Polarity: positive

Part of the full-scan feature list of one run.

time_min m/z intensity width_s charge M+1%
14.33 656.362 3.7e1 4 - -
14.33 639.353 3.6e1 4 - -
14.33 632.352 2.8e1 6 - -
14.34 573.350 7.7e1 4 - -
14.34 579.328 2.1e1 3 - -
14.34 395.243 1.4e1 4 - -
14.35 184.983 7.3e1 36 - -
14.35 142.991 2.8e1 5 - -
14.35 221.147 1.5e1 4 - -
14.37 378.328 1.4e1 6 - -
14.38 145.954 2.7e1 10 - -
14.38 165.993 1.4e1 3 - -
14.40 427.214 1.5e1 3 - -
14.40 101.971 1.3e1 4 - -
14.40 602.500 1.3e1 4 - -
14.43 399.279 2.7e1 3 - -
14.43 413.232 1.3e1 2 - -
14.43 117.962 1.2e1 4 - -
14.43 115.969 2.9e1 8 - -
14.43 443.303 2.5e1 6 - -
14.44 100.512 7.2e1 102 - -
14.45 243.876 5.3e1 10 - -
14.47 284.903 3.6e1 4 - -
14.48 599.364 3.0e1 5 - -
14.48 110.020 2.0e1 9 - -
14.48 117.966 1.7e1 5 - -
14.49 101.077 2.5e1 4 - -
14.49 615.380 1.9e1 6 - -
14.51 100.015 2.6e1 22 - -
14.51 592.536 1.8e1 3 - -
14.52 326.150 1.8e1 4 - -
14.53 352.302 6.1e1 3 - -
14.53 369.166 3.9e1 3 - -
14.53 613.183 3.8e1 4 - -
14.53 113.017 3.6e1 9 - -
14.53 731.368 3.4e1 5 - -
14.53 182.962 3.0e1 3 - -
14.53 115.971 3.0e1 15 - -
14.53 245.875 2.4e1 7 - -
14.53 368.181 2.2e1 3 - -
14.53 313.253 1.9e1 4 - -
14.53 566.529 1.5e1 6 - -
14.54 243.878 5.8e1 15 - -
14.54 101.511 1.6e1 11 - -
14.54 114.019 1.4e1 8 - -
14.54 452.382 1.4e1 5 - -
14.54 457.199 1.3e1 4 - -
14.56 284.901 2.7e1 13 - -
14.56 145.957 2.7e1 13 - -
14.56 223.984 1.9e1 6 - -
14.57 639.072 3.3e1 4 - -
14.57 101.073 2.4e1 10 - -
14.57 615.346 1.5e1 3 - -
14.58 576.507 1.3e1 7 - -
14.59 141.984 5.3e1 19 - -
14.59 561.371 1.8e1 5 - -
14.59 540.504 1.6e1 4 - -
14.59 102.131 1.4e1 5 - -
14.60 763.387 3.2e1 4 - -
14.60 331.271 1.5e1 3 - -
14.60 142.990 2.3e1 4 - -
14.60 241.881 2.2e1 4 - -
14.60 733.366 1.8e1 6 - -
14.60 223.988 1.8e1 6 - -
14.60 618.537 1.3e1 4 - -
14.61 145.961 2.1e1 3 - -
14.61 492.419 1.4e1 10 - -
14.62 622.581 1.8e1 10 - -
14.62 417.208 1.6e1 4 - -
14.62 648.578 1.3e1 4 - -
14.63 535.470 1.3e1 5 - -
14.63 518.425 1.3e1 3 - -
14.64 101.078 2.6e1 4 - -
14.65 271.082 4.6e1 5 - -
14.65 527.203 3.2e1 6 - -
14.65 566.525 1.8e1 3 - -
14.65 527.194 3.3e1 5 - -
14.65 522.459 1.2e1 4 - -
14.66 483.238 4.5e1 8 - -
14.66 313.259 3.6e1 3 - -
14.66 674.367 2.6e1 4 - -
14.66 685.061 2.2e1 8 - -
14.66 543.149 1.9e1 5 - -
14.67 290.594 3.6e1 8 - -
14.67 987.431 2.9e1 5 - -
14.67 685.075 2.9e1 6 - -
14.68 578.511 2.3e1 4 - -
14.68 142.994 1.9e1 3 - -
14.68 607.149 1.7e1 6 - -
14.68 1023.382 1.6e1 4 - -
14.69 367.607 7.7e1 3 - -
14.69 721.308 6.4e1 3 - -
14.69 780.187 4.1e1 3 - -
14.69 696.294 3.0e1 3 - -
14.69 269.070 2.9e1 4 - -
14.69 537.155 2.7e1 8 - -
14.69 589.193 2.6e1 3 - -
14.69 145.954 2.0e1 6 - -
14.70 588.204 4.2e1 3 - -
14.70 705.320 3.1e1 3 - -
